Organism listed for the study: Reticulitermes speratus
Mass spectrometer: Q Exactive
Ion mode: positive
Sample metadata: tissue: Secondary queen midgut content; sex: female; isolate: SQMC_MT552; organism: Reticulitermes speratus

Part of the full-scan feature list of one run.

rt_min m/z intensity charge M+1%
34.10 689.560 2.4e5 1 42
34.13 1194.820 3.7e5 1 82
34.26 671.549 1.7e5 1 46
34.26 694.562 1.6e5 1 43
34.35 866.613 2.3e5 1 69
34.35 849.586 1.7e5 1 55
34.35 871.568 1.4e5 1 39
34.38 610.185 2.5e6 1 59
34.42 734.570 5.4e5 1 49
34.42 538.520 2.4e5 1 33
34.45 730.539 2.2e5 1 44
34.52 484.452 7.6e5 1 35
34.52 505.381 1.7e5 1 38
34.57 556.494 1.3e5 1 34
34.61 731.607 7.4e5 1 52
34.64 882.608 1.9e5 1 45
34.71 760.586 1.7e7 1 47
34.71 782.568 8.0e5 1 53
34.71 798.542 6.1e5 1 47
34.74 770.606 1.9e5 1 39
34.88 718.539 5.0e5 1 39
34.94 538.520 9.1e5 1 37
34.94 576.476 3.9e5 1 44
34.94 560.502 2.8e5 1 44
34.94 520.509 1.8e5 1 38
34.98 786.602 4.9e7 1 48
34.98 808.583 2.7e6 1 51
34.98 824.557 2.5e6 1 46
34.98 798.092 3.6e5 - -
34.98 870.555 3.1e5 1 54
34.98 876.572 2.7e5 1 52
34.98 457.158 2.4e5 - -
34.98 797.593 2.2e5 1 53
34.98 892.546 2.2e5 1 73
34.98 908.511 2.0e5 1 50
34.98 924.483 1.7e5 1 24
34.98 805.576 1.7e5 2 87
34.98 886.529 1.6e5 1 48
34.98 809.083 1.4e5 - -
34.98 816.571 1.3e5 2 94
